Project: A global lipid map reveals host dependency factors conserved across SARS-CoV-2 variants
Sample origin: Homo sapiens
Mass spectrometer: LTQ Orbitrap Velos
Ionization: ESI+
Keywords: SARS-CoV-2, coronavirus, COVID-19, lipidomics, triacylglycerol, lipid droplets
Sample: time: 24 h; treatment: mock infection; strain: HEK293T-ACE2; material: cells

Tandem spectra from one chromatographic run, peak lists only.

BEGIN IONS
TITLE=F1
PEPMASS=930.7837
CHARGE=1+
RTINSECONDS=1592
691.7379 8
692.6949 5
714.7932 5
841.9113 6
842.9202 6
856.0632 6
856.8463 4
867.0372 5
868.0845 11
868.9627 9
869.9189 15
870.7998 8
872.5718 5
885.2294 4
886.9390 4
893.8481 7
894.8908 15
911.9607 100
912.8968 70
913.8741 18
END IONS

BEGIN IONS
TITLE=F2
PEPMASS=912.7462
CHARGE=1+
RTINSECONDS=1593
771.7238 100
852.8795 4
893.9753 20
894.9274 29
END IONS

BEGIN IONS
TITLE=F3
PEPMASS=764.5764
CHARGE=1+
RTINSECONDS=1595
495.5948 6
523.4227 4
647.7983 5
676.6261 7
686.6473 6
690.4614 5
701.6608 5
702.9521 9
703.7231 19
704.6254 25
706.6879 5
718.6612 10
727.8571 4
728.6668 19
729.7409 12
745.8157 36
746.7109 100
747.7521 25
755.1600 5
END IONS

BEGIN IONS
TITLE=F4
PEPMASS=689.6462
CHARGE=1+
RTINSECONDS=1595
221.2242 4
239.1800 14
265.1970 7
321.2445 5
349.3830 5
359.4171 21
377.3363 100
405.3746 12
415.3946 5
433.3612 30
461.5020 4
559.4516 4
615.6107 10
629.5551 10
631.6953 5
643.6841 7
653.5919 12
670.6913 21
671.6528 73
672.6699 7
689.6393 53
END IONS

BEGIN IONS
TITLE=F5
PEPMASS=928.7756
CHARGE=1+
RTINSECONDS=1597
478.3686 6
496.2660 4
504.4210 10
522.6136 4
664.7614 8
690.6460 9
692.5914 6
745.6723 4
810.0831 7
867.6108 12
868.5414 23
869.3290 5
870.5356 6
874.7733 5
883.1115 6
884.8165 5
891.8325 11
892.8185 13
894.0161 6
909.9221 67
910.9241 100
911.7881 10
END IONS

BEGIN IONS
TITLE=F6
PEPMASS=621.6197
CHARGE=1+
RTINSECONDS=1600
137.1349 7
141.1134 30
155.1316 43
169.1926 43
183.2206 31
197.1340 22
211.1354 28
239.3016 26
253.2491 23
263.2260 27
281.1658 69
297.2531 46
364.7350 11
365.3618 48
381.3611 43
533.4285 8
561.3519 24
575.3066 7
585.5446 9
602.6089 12
603.5656 100
604.5296 8
END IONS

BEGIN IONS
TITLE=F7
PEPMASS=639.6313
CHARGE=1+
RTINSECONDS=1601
151.0937 6
311.7578 7
467.3562 9
498.4674 6
501.8828 7
507.3792 6
512.8835 5
539.5830 6
553.5666 5
565.4384 11
577.4388 11
579.4346 10
580.3028 6
581.5489 11
582.5870 12
583.3865 22
593.5203 8
596.6746 5
603.6405 21
620.9510 16
621.6866 100
622.5961 29
END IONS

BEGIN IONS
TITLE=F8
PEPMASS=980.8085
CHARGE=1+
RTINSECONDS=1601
868.8432 4
880.9972 5
892.9545 4
918.9070 5
920.0359 10
920.8807 15
922.9848 7
933.8357 5
934.9188 5
936.8551 6
943.9445 7
944.8958 13
945.7336 6
961.3525 7
961.9859 60
962.9422 100
963.8647 16
END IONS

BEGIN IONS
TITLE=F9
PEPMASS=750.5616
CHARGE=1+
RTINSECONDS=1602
183.9655 5
364.2724 5
479.5220 6
534.2505 4
562.8257 7
649.5934 5
662.9047 5
663.5905 14
675.4974 4
676.8047 5
687.8942 6
689.6349 7
690.6621 15
691.7618 4
692.6232 5
704.8340 5
713.7663 6
714.6273 14
715.5807 16
731.6899 52
732.6662 100
733.7510 30
END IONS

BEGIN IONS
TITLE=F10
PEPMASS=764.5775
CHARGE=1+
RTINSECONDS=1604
322.3195 4
508.4763 7
522.6040 5
536.4547 4
618.2798 5
623.6060 9
632.3311 5
669.6436 6
671.7212 5
690.7181 5
701.7075 8
703.6314 10
704.6338 17
706.8840 5
718.7692 7
719.7287 6
728.7733 14
729.6291 20
730.5721 5
745.8505 61
746.7266 100
747.6296 30
END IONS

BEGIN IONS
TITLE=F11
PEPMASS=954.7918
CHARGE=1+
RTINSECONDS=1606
866.0515 5
893.0886 5
893.9813 9
894.8769 10
895.8862 9
896.9660 5
908.0937 4
909.0336 6
909.9543 6
911.8904 4
912.8246 4
918.0735 7
919.0809 12
935.4001 6
936.0140 76
936.9376 100
937.9869 11
END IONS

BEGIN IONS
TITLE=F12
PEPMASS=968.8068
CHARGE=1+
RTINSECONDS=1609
704.6273 4
868.6821 4
879.7724 5
880.8304 5
906.9655 7
908.0556 12
908.9166 11
909.9393 6
910.9828 10
922.0293 8
923.1129 8
923.9953 4
926.2872 5
931.9406 10
932.9395 12
934.0168 6
949.9571 79
950.9604 100
952.0281 13
END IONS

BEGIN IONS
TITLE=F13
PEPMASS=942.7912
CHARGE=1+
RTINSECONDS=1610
704.5218 4
842.8189 7
854.0206 4
854.9949 6
867.1703 5
868.0482 5
879.9669 5
880.9304 5
881.9523 15
882.8247 22
883.8151 10
884.8954 9
895.9716 6
896.9743 9
898.9325 7
901.1314 4
905.8475 12
906.9271 14
923.9022 90
924.9064 100
925.7686 22
END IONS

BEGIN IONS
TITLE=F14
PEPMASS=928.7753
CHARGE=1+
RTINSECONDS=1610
787.7550 9
866.9468 5
867.9164 11
868.9393 13
882.0018 6
892.0842 7
892.9574 13
909.8956 79
910.8833 100
911.8408 15
END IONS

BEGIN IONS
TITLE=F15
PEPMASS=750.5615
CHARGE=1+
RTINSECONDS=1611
184.0752 4
364.3306 6
615.6027 4
629.7441 4
631.5986 4
661.5643 5
662.7279 9
663.5294 11
673.4324 5
687.6500 21
688.7008 6
689.6772 13
690.6818 14
692.6714 7
704.8365 6
707.7017 4
713.6343 9
714.6437 15
715.7037 20
731.7486 60
732.6671 100
733.7199 28
END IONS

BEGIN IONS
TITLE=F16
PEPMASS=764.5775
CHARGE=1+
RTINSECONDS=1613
508.5240 25
623.5989 7
676.5963 5
690.6525 5
701.6411 8
704.0776 8
704.7603 13
719.8996 6
728.5919 18
729.6316 18
745.8173 50
746.6909 100
747.6896 30
END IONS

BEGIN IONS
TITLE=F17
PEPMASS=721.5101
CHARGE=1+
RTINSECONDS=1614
184.1346 14
591.4056 7
605.5242 6
643.5969 5
646.6261 5
647.4958 9
659.7986 9
661.4025 87
662.7379 6
663.6132 7
664.6029 8
665.4442 17
675.5387 10
676.6265 6
679.6451 7
684.6804 11
685.6690 20
686.6024 9
689.7442 5
702.6147 83
703.6055 100
704.5396 26
END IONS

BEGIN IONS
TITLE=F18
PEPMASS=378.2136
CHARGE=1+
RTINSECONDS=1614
99.1118 5
111.1253 5
113.0818 4
123.0643 11
183.1807 4
204.1033 4
248.0757 10
265.1091 5
290.2844 6
304.2457 6
316.3797 7
318.2611 22
319.1854 10
320.2606 12
332.3587 8
334.3106 5
336.2878 5
342.1645 13
343.2144 5
350.3263 4
360.2675 100
361.2065 18
END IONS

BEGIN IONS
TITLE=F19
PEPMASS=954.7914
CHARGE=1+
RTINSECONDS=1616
854.8924 4
865.8353 5
892.9713 4
893.9250 11
894.9459 18
895.9122 6
896.9282 7
908.8833 4
918.0766 9
918.9126 10
935.2731 8
935.9760 69
936.9492 100
937.9711 8
END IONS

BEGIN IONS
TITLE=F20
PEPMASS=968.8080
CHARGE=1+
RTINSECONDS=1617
826.7764 12
827.7910 13
879.9488 6
894.0181 4
905.9932 4
907.9365 9
908.8462 15
910.9659 7
922.9940 6
923.9944 5
931.9592 8
932.9355 8
949.9492 83
950.9465 100
952.0530 13
END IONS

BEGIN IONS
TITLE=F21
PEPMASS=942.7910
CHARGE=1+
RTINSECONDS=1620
799.8688 5
800.8948 25
801.8228 87
842.8856 5
853.8566 6
868.0196 5
879.9418 7
880.8492 5
881.9587 21
882.8816 22
883.8854 10
884.9162 9
895.9509 7
896.8690 8
897.9817 5
905.9213 12
906.9209 14
923.9422 92
924.9368 100
925.7383 14
END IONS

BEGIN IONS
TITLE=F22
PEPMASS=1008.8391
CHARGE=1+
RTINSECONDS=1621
744.7518 9
920.0586 5
920.9979 7
947.0662 4
947.9023 10
948.9233 14
951.0692 7
962.8415 5
963.7936 5
972.0135 9
973.0538 8
974.0319 6
989.9642 83
990.9838 100
992.1082 15
END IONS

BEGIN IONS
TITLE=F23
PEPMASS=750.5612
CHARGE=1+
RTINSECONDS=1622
184.0374 5
364.3004 6
618.5112 6
660.6783 5
662.6077 8
663.4886 15
664.4302 4
673.6401 5
687.7030 9
688.6265 7
689.7641 10
690.6966 14
692.0095 4
692.7358 4
696.4775 5
713.8257 7
714.7960 15
715.6814 16
731.6110 59
732.6548 100
733.7413 23
END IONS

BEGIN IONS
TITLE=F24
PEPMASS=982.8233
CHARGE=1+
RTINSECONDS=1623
504.2611 8
700.5798 6
718.5674 21
799.8973 5
893.9954 6
895.0675 4
921.8914 7
923.0104 11
925.0269 7
936.9594 5
940.0363 5
946.9482 12
964.0209 54
964.9865 100
965.9592 16
981.0827 10
END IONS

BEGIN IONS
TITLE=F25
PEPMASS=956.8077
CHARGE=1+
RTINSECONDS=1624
700.7146 5
718.6681 8
856.9851 5
868.9916 5
883.0271 5
894.0558 4
895.0096 5
895.9735 13
896.9683 14
897.9518 5
898.8230 6
909.9824 8
919.8190 10
921.0148 8
921.9842 6
937.9218 74
938.9214 100
939.9869 9
END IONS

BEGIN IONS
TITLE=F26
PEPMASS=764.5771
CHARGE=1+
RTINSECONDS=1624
520.3548 5
664.6644 5
676.9088 7
686.4050 6
690.4075 8
702.7103 4
704.0208 6
704.6623 22
705.6966 8
706.5864 9
710.7579 4
718.7021 5
721.5601 5
727.8060 8
728.6187 16
729.5638 13
736.7269 5
745.8019 40
746.7105 100
747.6602 36
END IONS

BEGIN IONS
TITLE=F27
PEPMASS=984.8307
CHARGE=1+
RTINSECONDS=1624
504.4372 11
505.3552 14
700.5612 8
701.7119 10
718.6156 19
719.6212 32
800.8366 7
896.0501 9
897.0287 8
922.0615 7
922.9949 6
923.9428 21
925.0391 19
925.9143 8
938.1600 6
939.0245 9
947.9752 14
948.9171 7
965.9234 100
966.9496 78
967.9972 8
983.1614 37
END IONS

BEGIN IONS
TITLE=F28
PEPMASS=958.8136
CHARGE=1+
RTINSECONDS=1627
701.8436 7
718.5977 7
719.6328 17
720.7539 6
769.8406 5
858.1976 6
869.9557 6
870.8203 10
882.9863 5
884.0273 9
895.8978 8
896.8705 5
897.8936 20
898.8759 16
912.2551 7
915.9202 7
921.8363 11
922.8541 8
923.9309 9
939.9399 100
940.9080 93
941.9239 15
END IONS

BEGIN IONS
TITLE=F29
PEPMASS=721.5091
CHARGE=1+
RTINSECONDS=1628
184.0589 11
547.5887 5
554.2183 5
591.4037 5
605.4022 6
632.7150 4
633.7249 5
647.5754 4
658.9286 4
660.7074 12
661.4678 65
662.7191 7
663.8422 5
665.5186 14
675.4928 8
684.7956 7
685.7281 15
686.7672 4
687.5588 5
702.5964 75
703.5884 100
704.5648 27
END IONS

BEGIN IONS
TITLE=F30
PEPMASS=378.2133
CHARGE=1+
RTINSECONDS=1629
123.1528 7
164.2061 6
265.1232 4
300.2856 4
318.2595 16
320.3630 9
332.3051 11
336.3887 5
342.3737 8
343.2690 5
360.2730 100
361.2573 22
END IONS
